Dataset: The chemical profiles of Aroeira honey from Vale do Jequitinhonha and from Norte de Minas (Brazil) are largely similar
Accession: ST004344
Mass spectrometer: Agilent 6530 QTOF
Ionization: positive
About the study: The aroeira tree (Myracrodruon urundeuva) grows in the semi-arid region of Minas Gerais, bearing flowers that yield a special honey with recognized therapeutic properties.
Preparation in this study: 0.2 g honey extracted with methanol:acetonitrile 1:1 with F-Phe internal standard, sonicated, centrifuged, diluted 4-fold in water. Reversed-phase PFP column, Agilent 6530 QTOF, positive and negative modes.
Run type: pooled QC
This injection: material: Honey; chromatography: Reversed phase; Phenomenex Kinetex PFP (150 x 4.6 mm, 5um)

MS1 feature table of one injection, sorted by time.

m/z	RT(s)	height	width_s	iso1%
309.098	467	3.7e3	4	-
146.060	467	2.3e3	6	-
144.101	467	1.3e3	5	-
193.099	467	1.0e3	6	-
290.161	467	4.0e3	10	-
367.148	467	1.6e3	6	-
376.080	467	1.2e3	5	-
484.253	467	1.1e3	4	-
320.186	468	2.1e3	5	-
141.959	468	1.7e3	39	-
361.107	468	1.5e3	6	-
247.108	468	3.5e3	5	26
126.949	468	1.1e3	14	-
201.104	469	1.6e3	4	-
188.107	469	1.4e3	5	-
323.136	469	1.3e3	4	-
297.239	469	1.3e3	9	-
333.106	469	2.5e3	19	-
309.103	469	1.5e3	3	-
225.111	470	1.4e3	5	-
234.112	470	1.3e3	5	-
223.061	470	1.2e3	7	-
334.125	470	1.1e3	4	-
175.088	470	1.3e3	15	-
143.034	470	1.3e3	22	-
253.109	471	1.9e3	4	-
257.090	471	1.4e3	4	-
275.110	471	2.4e3	12	-
109.102	471	1.2e3	8	-
107.087	471	1.2e3	7	-
125.927	471	1.2e3	2	-
157.076	472	5.1e3	4	-
297.242	472	2.4e3	11	-
315.158	472	2.1e3	14	-
579.293	472	1.9e3	2	-
414.271	472	1.7e3	47	-
245.077	472	1.3e3	4	-
151.112	472	1.1e3	9	-
131.068	472	1.1e3	4	-
119.088	472	1.0e3	7	-
329.174	472	2.9e3	6	-
363.117	472	1.7e3	10	-
273.185	472	1.4e3	8	-
161.097	472	1.1e3	3	-
105.034	472	1.1e3	7	-
130.066	473	5.1e3	6	-
309.096	473	1.2e3	8	-
192.103	473	1.4e3	6	-
393.298	474	1.8e3	80	-
204.101	474	1.3e3	6	-
289.089	474	1.6e3	15	-
140.959	474	1.3e3	17	-
943.993	474	1.2e3	12	-
116.070	474	1.1e3	9	-
391.285	475	2.3e3	28	31
231.119	475	2.9e3	6	-
146.061	476	2.3e3	5	-
317.114	476	1.1e3	8	-
320.131	476	1.2e3	6	-
343.133	476	1.1e3	5	-
479.169	477	2.7e3	3	35
123.044	477	1.7e3	5	-
167.034	477	1.1e3	4	-
289.119	477	4.0e3	5	-
387.164	477	3.1e3	4	-
149.059	477	2.5e3	6	-
147.046	477	1.2e3	6	-
229.098	477	1.1e3	5	-
107.049	478	4.9e3	5	-
240.061	478	4.7e3	5	-
349.141	478	4.0e3	9	-
371.169	478	2.9e3	4	30
119.048	478	2.1e3	5	-
359.122	478	2.0e3	4	-
391.204	478	1.5e3	6	-
194.116	478	1.1e3	7	-
108.057	478	4.7e3	4	-
367.150	478	4.4e3	8	-
501.159	478	3.7e3	4	25
234.045	478	3.7e3	4	-
328.139	478	2.2e3	7	-
218.080	478	2.1e3	5	-
236.129	478	1.7e3	4	-
138.965	478	1.7e3	19	-
316.175	478	1.6e3	5	-
104.058	478	1.3e3	4	-
170.994	478	1.1e3	5	-
360.108	479	3.9e3	5	20
120.056	479	3.5e3	4	-
365.106	479	2.1e3	4	-
117.058	479	1.8e3	4	-
391.209	479	1.4e3	10	-
319.130	479	4.2e3	18	-
323.160	479	3.8e3	4	-
112.956	479	1.9e3	14	-
232.134	480	2.8e3	68	-
305.150	480	2.1e3	4	23
314.160	480	1.8e3	12	-
144.080	480	1.6e3	6	-
368.152	480	1.3e3	5	-
111.009	480	1.1e3	8	-
363.117	480	1.5e3	10	-
231.122	481	3.0e3	11	-
152.981	481	1.5e3	17	-
330.188	481	1.4e3	5	-
378.120	481	2.2e3	4	-
165.056	482	2.0e3	6	-
170.996	482	1.7e3	15	-
228.103	482	1.6e3	4	-
309.098	483	3.6e3	8	24
302.197	483	1.9e3	4	-
441.802	483	1.3e3	58	-
530.208	483	1.3e3	5	-
350.142	483	1.1e3	4	-
127.039	484	2.2e3	19	-
296.149	484	2.0e3	13	-
323.113	484	1.4e3	5	-
144.982	484	1.1e3	17	-
258.078	484	2.3e3	4	-
469.133	484	1.6e3	3	-
113.061	484	1.0e3	10	-
238.108	485	1.9e3	5	-
122.970	485	1.3e3	3	-
347.123	485	1.2e3	6	-
191.002	485	1.2e3	6	-
194.118	485	1.1e3	13	-
178.086	486	2.9e3	6	-
338.148	486	1.7e3	5	-
351.082	486	1.6e3	20	-
127.073	486	1.3e3	59	-
138.963	486	1.2e3	9	-
132.081	486	4.2e3	5	-
227.126	487	2.2e3	5	-
104.050	487	1.6e3	5	-
217.107	487	1.2e3	8	-
323.074	487	1.1e3	5	-
132.045	487	4.2e3	4	-
244.941	487	1.7e3	8	-
529.204	488	3.6e3	11	-
223.060	488	1.6e3	5	-
128.071	488	1.4e3	5	-
246.104	488	1.1e3	6	-
242.093	488	2.7e3	4	-
331.130	489	3.7e3	4	-
257.092	489	3.6e3	4	-
273.125	489	1.8e3	4	-
431.182	489	1.5e3	6	-
135.080	490	4.7e3	4	-
266.139	490	3.2e3	4	-
320.186	490	2.4e3	4	-
179.070	490	1.1e3	8	-
356.133	490	1.7e3	5	-
186.149	490	1.6e3	18	-
152.902	490	1.4e3	7	-
365.105	490	1.3e3	3	-
204.063	490	1.3e3	4	-
150.127	490	1.3e3	8	-
126.968	490	1.2e3	21	-
279.155	491	1.2e3	4	-
530.212	491	1.2e3	3	-
565.270	492	1.1e3	4	-
287.109	492	1.1e3	16	-
380.136	492	1.1e3	6	-
445.797	492	2.1e3	39	-
149.055	492	1.4e3	8	-
337.135	492	1.4e3	3	-
315.154	492	1.4e3	7	-
371.168	493	4.5e3	7	28
319.129	493	1.7e3	8	-
167.107	493	1.4e3	8	-
148.076	493	2.3e3	4	-
139.112	493	1.2e3	5	-
246.106	493	1.2e3	5	-
173.073	493	1.1e3	5	-
451.171	494	2.1e3	3	37
121.100	494	1.5e3	4	-
310.127	494	1.2e3	11	-
225.110	494	3.5e3	8	-
451.165	494	2.2e3	4	35
347.124	494	2.0e3	4	-
158.062	494	1.2e3	7	-
332.117	495	2.1e3	8	-
156.080	495	1.7e3	14	-
123.099	495	1.2e3	17	-
350.198	495	1.1e3	4	-
116.931	495	1.2e3	42	-
411.114	495	1.1e3	6	-
189.075	495	1.1e3	5	-
303.136	496	3.9e3	5	30
276.124	496	3.0e3	7	-
218.067	496	2.1e3	5	-
158.060	496	1.4e3	11	-
238.100	496	1.3e3	3	-
365.104	496	1.1e3	15	-
331.131	496	4.3e3	8	-
132.081	496	1.7e3	8	-
337.140	496	1.4e3	4	-
162.057	496	1.3e3	3	-
146.060	497	4.2e3	5	-
165.065	497	2.3e3	4	-
153.054	497	1.8e3	5	-
217.103	497	1.3e3	8	-
321.145	497	3.5e3	9	-
378.120	498	2.1e3	5	28
317.186	498	2.0e3	4	-
211.087	498	1.5e3	4	-
287.111	498	1.4e3	5	-
180.066	498	1.5e3	4	-
398.182	498	1.3e3	7	-
290.113	499	2.1e3	4	-
257.187	499	1.5e3	4	-
119.073	499	1.5e3	6	-
329.115	499	1.4e3	6	-
410.135	500	1.9e3	3	-
122.969	500	1.5e3	17	-
137.963	500	1.4e3	9	-
174.076	500	1.2e3	6	-
277.122	500	1.2e3	5	-
124.039	500	1.6e3	3	-
255.267	500	1.3e3	11	-
149.057	501	2.4e3	8	-
267.073	501	1.2e3	4	-
138.965	501	1.2e3	21	-
325.167	501	1.1e3	4	-
105.034	501	1.1e3	13	-
315.157	501	2.1e3	11	-
140.956	501	1.0e3	10	-
162.108	501	1.0e3	6	-
167.034	502	1.2e3	13	-
329.173	502	2.0e3	16	-
348.144	502	1.5e3	5	-
133.065	502	1.2e3	13	-
272.186	502	1.2e3	7	-
274.109	503	1.6e3	6	-
943.991	503	1.4e3	6	-
185.109	503	1.2e3	16	-
304.130	503	2.9e3	4	-
297.242	503	2.1e3	11	-
267.120	503	1.9e3	3	-
279.160	503	1.7e3	17	-
110.071	503	1.6e3	29	-
327.135	504	1.2e3	3	-
273.185	504	1.2e3	8	-
109.067	504	1.1e3	14	-
463.172	504	1.9e3	7	-
355.186	505	3.2e3	4	31
179.071	505	1.3e3	18	-
449.191	505	1.1e3	5	-
279.133	506	1.9e3	8	27
283.175	506	1.7e3	5	-
199.086	506	1.2e3	5	-
321.127	506	2.2e3	6	-
123.100	506	1.6e3	7	-
400.150	506	1.6e3	2	-
353.303	506	1.5e3	12	-
349.092	506	1.1e3	6	-
135.044	507	2.0e3	5	-
161.060	507	1.7e3	12	-
170.997	507	1.7e3	4	-
499.142	507	3.3e3	3	-
289.091	507	1.2e3	8	-
507.268	508	1.8e3	4	-
304.118	509	1.7e3	3	-
375.153	509	1.2e3	9	-
137.059	509	2.5e3	5	-
116.071	509	1.6e3	6	-
350.139	509	1.2e3	5	-
302.103	509	1.1e3	3	-
372.172	510	2.2e3	4	-
217.104	510	1.3e3	13	-
307.177	510	2.9e3	4	-
287.109	510	2.8e3	5	-
211.086	510	1.7e3	3	-
463.177	510	1.2e3	4	-
439.150	511	1.4e3	3	-
337.135	511	1.4e3	5	-
310.127	511	1.2e3	10	-
126.967	511	1.3e3	21	-
245.099	511	1.2e3	6	-
104.049	511	1.1e3	14	-
325.119	512	3.3e3	4	-
324.146	512	3.3e3	7	-
210.113	512	2.6e3	4	-
171.056	512	2.1e3	3	-
342.156	512	1.8e3	7	-
128.051	512	1.5e3	5	-
414.268	512	1.4e3	3	-
241.097	512	1.3e3	8	-
216.980	512	1.1e3	10	-
169.076	513	2.6e3	4	-
120.046	513	1.2e3	15	-
138.965	513	1.1e3	12	-
275.050	514	2.5e3	10	-
479.165	514	2.0e3	4	-
207.034	514	1.4e3	10	-
162.113	514	1.3e3	6	-
140.957	514	1.2e3	4	-
405.161	514	1.2e3	18	-
135.080	514	1.1e3	25	-
127.056	515	1.6e3	2	-
227.080	515	4.0e3	5	-
161.107	515	3.2e3	6	-
294.994	515	1.2e3	4	-
447.134	516	2.3e3	3	-
311.103	516	1.5e3	5	-
387.151	516	1.1e3	6	-
301.005	516	1.1e3	5	-
289.120	516	4.2e3	4	20
103.055	516	1.2e3	7	-
375.156	517	1.9e3	6	-
429.168	517	1.6e3	4	-
261.129	517	1.5e3	9	-
465.187	517	3.6e3	5	34
365.130	517	2.1e3	5	-
449.190	517	1.5e3	5	-
100.935	517	1.4e3	11	-
245.100	518	1.3e3	5	-
201.118	518	1.2e3	5	-
265.026	518	1.6e3	11	-
133.064	518	1.5e3	14	-
297.033	518	1.1e3	8	-
353.121	519	4.9e3	5	28
244.099	519	2.0e3	6	-
152.983	519	1.5e3	14	-
176.070	519	1.2e3	5	-
109.099	519	1.2e3	5	-
340.165	519	1.2e3	4	-
347.124	520	2.8e3	26	-
431.182	520	3.6e3	9	31
405.166	520	2.3e3	5	-
280.145	520	2.2e3	4	-
449.195	520	1.4e3	3	-
167.034	520	1.3e3	13	-
149.058	521	2.0e3	10	-
334.111	521	1.8e3	8	-
329.172	521	1.8e3	8	-
303.142	521	1.4e3	8	-
315.153	521	1.4e3	18	-
194.119	521	1.4e3	12	-
123.099	521	1.4e3	12	-
177.095	521	1.4e3	4	-
265.022	522	1.3e3	5	-
149.095	522	1.2e3	8	-
256.109	522	2.3e3	4	-
293.149	522	1.2e3	6	-
120.907	522	1.1e3	15	-
275.146	523	4.9e3	7	23
304.129	523	1.6e3	3	-
158.060	523	1.9e3	6	-
155.155	524	3.3e3	15	-
244.943	524	1.9e3	20	-
198.079	524	1.4e3	3	-
261.126	524	1.3e3	4	-
211.087	525	3.0e3	4	-
271.107	525	2.7e3	4	-
365.172	525	1.1e3	5	-
123.101	525	1.4e3	3	-
290.159	525	1.2e3	5	-
170.998	525	1.1e3	11	-
217.105	526	1.6e3	23	-
105.033	526	1.5e3	7	-
216.979	526	1.3e3	22	-
162.113	526	1.2e3	4	-
309.066	527	1.3e3	4	-
499.142	527	3.5e3	4	16
265.024	527	1.7e3	6	-
201.123	527	1.4e3	23	-
355.070	527	1.2e3	5	-
120.954	528	1.3e3	13	-
266.130	528	4.4e3	4	21
246.148	528	1.3e3	5	-
138.962	528	1.2e3	12	-
263.139	529	1.6e3	8	-
123.117	529	1.8e3	5	-
211.149	529	1.2e3	4	-
273.121	529	1.1e3	5	-
169.123	530	2.4e3	4	-
243.092	530	2.1e3	3	-
151.112	530	1.6e3	5	-
365.131	530	1.4e3	6	-
111.080	530	1.1e3	4	-
483.203	530	1.1e3	3	-
279.069	530	1.7e3	3	-
261.131	530	1.6e3	5	-
187.133	530	1.1e3	5	-
422.228	530	1.1e3	4	-
465.187	531	1.8e3	8	-
387.146	531	1.5e3	4	-
158.154	531	1.2e3	7	-
118.982	531	3.9e3	6	-
225.106	531	1.8e3	5	-
463.171	531	1.5e3	14	-
240.975	531	1.2e3	8	-
349.097	531	1.2e3	8	-
360.109	531	1.1e3	2	-
393.297	532	2.4e3	10	38
315.157	532	2.2e3	8	-
147.983	532	2.2e3	6	-
681.220	532	1.7e3	4	-
310.145	532	1.7e3	4	-
